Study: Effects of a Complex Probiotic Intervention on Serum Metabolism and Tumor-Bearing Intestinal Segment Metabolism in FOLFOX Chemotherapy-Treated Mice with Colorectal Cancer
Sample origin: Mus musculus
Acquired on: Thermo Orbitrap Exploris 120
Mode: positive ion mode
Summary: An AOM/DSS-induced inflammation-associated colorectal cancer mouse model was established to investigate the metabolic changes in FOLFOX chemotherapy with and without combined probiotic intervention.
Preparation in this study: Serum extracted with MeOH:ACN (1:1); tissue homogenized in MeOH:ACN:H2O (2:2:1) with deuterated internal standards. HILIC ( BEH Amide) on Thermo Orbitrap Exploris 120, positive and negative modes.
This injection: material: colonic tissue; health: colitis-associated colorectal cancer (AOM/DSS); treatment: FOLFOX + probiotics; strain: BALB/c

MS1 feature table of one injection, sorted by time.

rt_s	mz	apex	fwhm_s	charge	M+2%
147	322.990	7.6e4	9	-	-
147	265.051	6.5e4	12	-	-
148	302.196	8.2e5	4	1	-
148	227.086	3.0e5	4	-	-
148	170.081	2.3e5	4	-	-
148	243.060	1.3e5	4	-	-
148	249.160	6.5e4	14	-	-
148	244.154	7.2e5	4	1	-
148	203.139	6.9e5	4	-	-
148	223.093	1.2e5	13	-	-
148	145.133	1.1e5	24	-	-
148	257.099	6.4e4	9	-	-
149	90.091	6.6e5	8	-	-
149	248.077	5.5e5	5	1	-
149	270.058	4.8e5	4	1	-
149	210.050	3.8e5	4	-	-
149	286.035	2.9e5	4	-	-
149	264.054	2.4e5	4	-	-
149	289.010	2.2e5	4	-	-
149	103.054	2.2e5	4	-	-
149	226.024	2.2e5	4	-	-
149	245.059	2.1e5	4	-	-
149	273.033	2.0e5	4	-	-
149	137.065	1.9e5	14	-	-
149	149.060	1.5e5	5	-	-
149	141.113	1.5e5	18	-	-
149	289.103	1.5e5	4	-	-
149	304.984	1.3e5	4	-	-
149	192.123	1.3e5	35	-	-
149	302.010	1.2e5	5	-	-
149	368.037	1.1e5	3	-	-
149	371.012	1.1e5	3	-	-
149	251.051	9.6e4	3	-	-
149	373.987	9.2e4	3	-	-
149	330.037	7.6e4	4	-	-
150	152.070	7.2e5	24	1	-
150	231.091	2.8e5	8	-	-
150	156.113	1.6e5	47	-	-
150	141.138	1.4e5	24	-	-
150	147.168	1.3e5	13	-	-
150	92.070	1.2e5	16	-	-
150	106.086	1.1e5	29	-	-
150	126.055	1.0e5	37	-	-
150	228.027	8.9e4	7	-	-
150	252.207	7.9e4	16	-	-
150	239.149	7.6e4	48	-	-
150	238.191	7.0e4	35	-	-
150	198.124	1.4e5	33	-	-
150	165.102	1.4e5	64	-	-
150	358.207	1.3e5	3	-	-
150	168.065	1.2e5	6	-	-
150	259.249	8.7e4	16	-	-
150	158.996	8.5e4	14	-	-
150	206.045	7.1e4	4	-	-
150	243.206	6.6e4	6	-	-
151	294.145	1.1e6	3	-	-
151	219.134	9.6e5	9	1	-
151	103.123	7.7e5	6	-	-
151	274.212	3.1e5	4	-	-
151	150.006	1.9e5	6	-	-
151	254.136	1.9e5	3	-	-
151	220.108	1.9e5	13	-	-
151	173.081	1.8e5	3	-	-
151	337.141	1.8e5	3	-	-
151	335.128	1.7e5	3	-	-
151	104.070	1.6e5	44	-	-
151	263.075	1.5e5	4	-	-
151	156.077	1.5e5	59	-	-
151	215.139	1.4e5	3	-	-
151	314.207	1.4e5	3	-	-
151	272.099	1.3e5	5	-	-
151	270.109	1.3e5	5	-	-
151	256.129	1.2e5	3	-	-
151	786.600	1.2e5	6	-	-
151	260.135	1.1e5	4	-	-
151	442.085	8.7e4	4	-	-
151	200.175	8.4e4	35	-	-
151	113.107	7.9e4	34	-	-
151	211.108	7.5e4	12	-	-
151	166.098	7.0e4	6	-	-
151	267.072	6.7e4	3	-	-
152	205.061	1.0e6	6	1	-
152	87.100	9.3e5	3	-	-
152	136.124	9.1e5	3	-	-
152	223.107	8.0e5	3	-	-
152	99.092	7.5e5	30	-	-
152	236.074	6.8e5	5	1	13
152	255.119	6.5e5	3	-	-
152	214.092	6.0e5	4	-	-
152	304.044	5.7e5	3	-	-
152	176.065	3.1e5	4	-	-
152	241.093	3.0e5	5	-	-
152	198.974	2.8e5	3	-	-
152	133.099	2.5e5	3	-	-
152	134.032	2.3e5	8	-	-
152	296.053	2.3e5	4	-	-
152	298.097	2.3e5	8	-	-
152	266.088	2.3e5	21	-	-
152	252.049	2.2e5	5	-	-
152	258.093	2.0e5	9	-	-
152	214.948	2.0e5	3	-	-
152	293.079	2.0e5	5	-	-
152	111.016	2.0e5	13	-	-
152	236.124	1.8e5	3	-	-
152	78.956	1.8e5	35	-	-
152	252.102	1.8e5	3	-	-
152	209.092	1.8e5	3	-	-
152	230.070	1.8e5	3	-	-
152	290.196	1.8e5	3	-	-
152	760.584	1.7e5	12	-	-
152	225.123	1.6e5	4	-	-
152	342.169	1.6e5	2	-	-
152	345.187	1.6e5	3	-	-
152	280.075	1.6e5	5	-	-
152	271.097	1.5e5	3	-	-
152	227.102	1.3e5	4	-	-
152	305.028	1.3e5	3	-	-
152	279.049	1.3e5	3	-	-
152	239.048	1.2e5	5	-	-
152	211.071	1.2e5	5	-	-
152	288.253	1.2e5	5	-	-
152	228.196	1.2e5	37	-	-
152	259.165	1.1e5	3	-	-
152	300.191	1.1e5	3	-	-
152	192.040	1.1e5	3	-	-
152	242.113	1.1e5	3	-	-
152	173.128	1.1e5	17	-	-
152	239.093	1.1e5	5	-	-
152	248.043	1.1e5	4	-	-
152	226.180	1.1e5	7	-	-
152	157.097	1.0e5	8	-	-
152	258.054	9.8e4	5	-	-
152	341.193	9.7e4	3	-	-
152	129.138	9.7e4	14	-	-
152	311.076	9.3e4	3	-	-
152	302.064	9.1e4	4	-	-
152	392.126	8.8e4	3	-	-
152	353.003	8.1e4	5	-	-
152	268.026	8.1e4	4	-	-
152	286.089	7.9e4	5	-	-
152	202.118	7.6e4	8	-	-
152	196.144	7.5e4	35	-	-
152	137.059	7.4e4	14	-	-
152	217.111	7.0e4	3	-	-
152	340.002	6.9e4	4	-	-
152	130.122	6.7e4	15	-	-
152	197.140	6.4e4	15	-	-
152	120.966	6.4e4	22	-	-
152	74.071	1.1e6	7	-	-
152	84.081	8.4e5	12	-	-
152	85.076	8.4e5	6	-	-
152	125.107	7.9e5	4	-	-
152	102.091	5.8e5	14	-	-
152	70.065	3.8e5	18	-	-
152	156.149	3.3e5	18	-	-
152	170.129	3.3e5	14	-	-
152	89.071	3.2e5	17	-	-
152	221.095	2.4e5	3	-	-
152	100.076	2.3e5	5	-	-
152	74.060	2.2e5	26	-	-
152	223.084	1.8e5	9	-	-
152	115.086	1.7e5	26	-	-
152	203.150	1.7e5	7	-	-
152	117.102	1.7e5	8	-	-
152	159.113	1.6e5	19	-	-
152	154.134	1.5e5	11	-	-
152	337.027	1.2e5	5	-	-
152	144.113	1.1e5	20	-	-
152	183.076	1.0e5	5	-	-
152	73.076	9.8e4	14	-	-
152	171.113	9.8e4	14	-	-
152	216.134	9.7e4	25	-	-
152	311.207	8.5e4	7	-	-
152	115.069	8.1e4	37	-	-
152	150.058	7.3e4	23	-	-
152	184.180	7.2e4	36	-	-
152	159.162	7.1e4	23	-	-
152	146.980	6.8e4	28	-	-
153	127.123	7.5e5	7	-	-
153	242.100	4.0e5	3	-	-
153	259.103	3.0e5	11	-	-
153	202.107	2.6e5	3	-	-
153	225.207	2.5e5	34	-	-
153	256.119	1.8e5	4	-	-
153	138.041	1.3e5	10	-	-
153	155.067	8.6e4	16	-	-
153	321.052	6.5e4	5	-	-
154	431.261	6.9e5	2	-	-
154	318.077	1.5e5	12	-	-
154	299.091	1.2e5	3	-	-
154	244.177	1.0e6	3	-	-
154	144.102	1.0e6	3	-	-
154	191.150	6.3e5	3	-	-
154	302.111	4.1e5	3	-	-
154	288.203	2.7e5	3	-	-
154	340.067	1.5e5	3	-	-
154	260.054	1.2e5	6	-	-
154	173.139	9.5e4	14	-	-
154	265.956	7.5e4	3	-	-
155	216.054	9.7e5	3	-	-
155	200.077	9.0e5	3	-	-
155	158.040	7.4e5	3	-	-
155	202.155	3.2e5	3	-	-
155	149.125	2.2e5	3	-	-
155	123.040	1.0e5	11	-	-
156	230.242	6.5e5	3	-	-
156	222.183	1.8e5	3	-	-
156	344.228	7.7e4	13	-	-
156	737.775	6.4e4	6	-	-
156	584.473	2.1e5	7	-	-
156	767.460	1.1e5	8	-	-
156	281.085	9.0e4	9	-	-
156	628.498	6.8e4	10	-	-
157	229.155	9.5e5	5	1	-
157	243.183	8.0e5	3	-	-
157	147.117	3.1e5	10	-	-
157	245.180	2.9e5	3	-	-
157	540.447	2.0e5	10	-	-
157	241.049	1.6e5	22	-	-
157	199.039	1.2e5	7	-	-
157	752.785	1.2e5	8	-	-
157	297.060	7.9e4	12	-	-
157	226.159	7.8e4	8	-	-
157	350.028	7.4e4	9	-	-
157	512.415	7.3e4	8	-	-
158	221.018	9.3e5	3	-	-
158	394.114	4.3e5	3	-	-
158	162.076	3.3e5	3	-	-
158	427.023	3.2e5	3	-	-
158	411.049	2.7e5	3	-	-
158	166.036	2.6e5	3	-	-
158	243.000	2.5e5	2	-	-
158	347.997	2.5e5	5	-	-
158	309.054	2.4e5	3	-	-
158	184.059	2.4e5	3	-	-
158	378.137	2.3e5	3	-	-
158	225.029	2.2e5	13	-	-
158	277.101	1.9e5	5	-	-
158	222.055	1.7e5	15	-	-
158	232.103	1.5e5	4	-	-
158	334.052	1.4e5	6	-	-
158	230.070	1.2e5	4	-	-
158	614.484	9.3e4	13	-	-
158	149.023	8.2e4	49	-	-
158	196.004	7.5e4	10	-	-
158	407.922	7.3e4	3	-	-
158	294.114	7.1e4	5	-	-
158	483.408	6.5e4	4	-	-
159	209.052	1.9e5	73	-	-
159	325.031	1.8e5	3	-	-
159	227.026	1.7e5	3	-	-
159	363.971	1.6e5	3	-	-
159	228.010	1.5e5	3	-	-
159	307.122	1.4e5	5	-	-
159	141.041	1.3e5	6	-	-
159	353.087	1.1e5	13	-	-
159	345.023	1.1e5	4	-	-
159	385.997	1.1e5	6	-	-
159	347.056	9.9e4	3	-	-
159	104.115	9.8e5	5	-	-
159	281.030	3.1e5	11	-	-
159	268.026	8.1e4	5	-	-
159	767.125	7.0e4	6	-	-
160	148.114	1.1e6	12	-	-
160	182.074	1.6e5	5	-	-
160	397.037	8.4e4	5	-	-
160	399.271	7.9e4	3	-	-
160	249.001	7.5e4	8	-	-
160	311.076	6.9e4	3	-	-
160	300.024	6.6e4	10	-	-
160	330.202	6.3e4	7	-	-
161	260.197	3.3e5	3	-	-
161	139.018	1.9e5	21	-	-
161	394.062	1.5e5	8	-	-
161	294.145	1.4e5	3	-	-
161	169.026	1.3e5	11	-	-
161	226.091	1.1e5	14	-	-
161	186.036	8.8e4	11	-	-
161	267.049	8.7e4	9	-	-
161	308.064	8.6e4	10	-	-
161	178.086	6.8e4	3	-	-
161	179.005	5.7e5	3	-	-
161	247.111	4.5e5	3	-	-
161	158.067	2.6e5	8	-	-
161	344.981	1.7e5	13	-	-
161	404.992	1.4e5	8	-	-
161	329.007	1.2e5	7	-	-
161	160.045	1.1e5	14	-	-
161	266.053	9.5e4	8	-	-
161	258.013	8.6e4	9	-	-
161	322.005	6.4e4	7	-	-
162	278.954	2.1e5	9	-	-
162	199.101	1.3e5	7	-	-
162	420.967	1.2e5	8	-	-
162	225.039	1.1e5	8	-	-
162	331.982	8.4e4	5	-	-
162	348.039	8.3e4	7	-	-
162	248.005	7.5e4	8	-	-
163	170.023	1.4e5	49	-	-
163	123.040	1.3e5	9	-	-
163	288.203	1.2e5	4	-	-
163	180.049	8.9e4	6	-	-
163	265.076	8.6e4	3	-	-
163	140.986	6.9e4	8	-	-
163	230.138	9.4e5	3	-	-
163	189.134	9.3e5	4	-	-
163	133.032	8.6e5	4	-	-
163	232.049	5.1e5	3	-	-
163	200.997	4.5e5	23	-	-
163	104.053	3.5e5	4	-	-
163	270.006	1.8e5	3	-	-
163	323.040	1.8e5	10	-	-
163	248.026	1.7e5	3	-	-
163	257.005	1.5e5	3	-	-
163	116.107	1.2e5	14	-	-
163	352.009	1.1e5	3	-	-
163	336.033	1.1e5	3	-	-
163	235.023	1.0e5	3	-	-
163	229.032	9.9e4	3	-	-
163	187.047	9.4e4	7	-	-
163	341.941	9.3e4	5	-	-
163	245.088	8.7e4	7	-	-
163	284.046	8.5e4	7	-	-
163	102.055	7.8e4	4	-	-
163	111.016	7.1e4	5	-	-
163	159.970	6.4e4	8	-	-
164	158.012	1.1e6	31	1	-
164	199.999	6.3e5	36	1	-
164	282.013	5.3e5	9	-	-
164	254.031	4.1e5	4	-	-
164	240.120	3.9e5	3	-	-
164	265.052	3.5e5	11	-	-
164	171.113	2.9e5	7	-	-
164	159.065	2.7e5	3	-	-
164	256.094	2.5e5	5	-	-
164	307.062	2.3e5	14	-	-
164	158.972	2.1e5	22	-	-
164	85.028	1.6e5	3	-	-
164	280.979	1.6e5	7	-	-
164	97.991	1.6e5	28	-	-
164	85.030	1.5e5	3	-	-
164	255.980	1.4e5	8	-	-
164	306.028	1.1e5	10	-	-
164	364.016	1.0e5	12	-	-
164	412.019	8.6e4	3	-	-
164	144.102	8.4e4	5	-	-
164	155.982	8.4e4	9	-	-
164	389.015	7.8e4	7	-	-
164	265.002	7.7e4	7	-	-
164	160.987	7.4e4	7	-	-
164	116.986	6.4e4	6	-	-
164	198.160	6.3e4	5	-	-
165	168.025	9.5e5	51	-	-
165	297.991	4.4e5	9	1	-
165	104.992	4.2e5	8	-	-
165	219.136	3.8e5	6	-	-
165	263.061	3.7e5	4	-	-
165	223.041	3.6e5	10	1	-
165	154.134	3.4e5	9	-	-
165	142.976	2.6e5	49	-	-
165	185.021	2.3e5	15	-	-
165	279.038	2.1e5	4	-	-
165	196.952	2.1e5	6	-	-
165	173.071	1.9e5	9	-	-
165	225.072	1.8e5	21	-	-
165	190.097	1.5e5	8	-	-
165	156.113	1.4e5	22	-	-
165	141.113	1.4e5	14	-	-
165	265.956	1.3e5	8	-	-
165	161.071	1.1e5	8	-	-
165	149.071	1.0e5	16	-	-
165	360.957	8.6e4	6	-	-
165	347.956	8.2e4	7	-	-
165	194.041	7.6e4	7	-	-
165	123.055	7.2e4	4	-	-
165	151.123	6.6e4	6	-	-
165	144.138	6.5e4	7	-	-
165	199.001	1.1e6	22	1	5
165	184.045	1.1e6	10	1	14
165	189.123	8.9e5	3	-	-
165	104.103	6.4e5	2	-	-
165	98.975	6.3e5	21	-	-
165	247.004	5.0e5	8	-	-
165	240.003	4.4e5	8	-	-
165	89.071	4.2e5	11	-	-
165	262.980	3.7e5	8	-	-
165	322.990	3.5e5	8	1	-
165	206.027	3.5e5	9	-	-
165	88.087	3.4e5	16	-	-
165	197.992	3.4e5	8	-	-
165	338.966	2.3e5	8	-	-
165	239.019	2.1e5	8	-	-
165	170.129	1.9e5	37	-	-
165	158.996	1.9e5	19	-	-
165	198.043	1.7e5	26	-	-
165	224.979	1.2e5	8	-	-
165	257.098	1.1e5	3	-	-
165	144.927	1.0e5	8	-	-
165	307.012	9.8e4	7	-	-
165	264.975	9.2e4	7	-	-
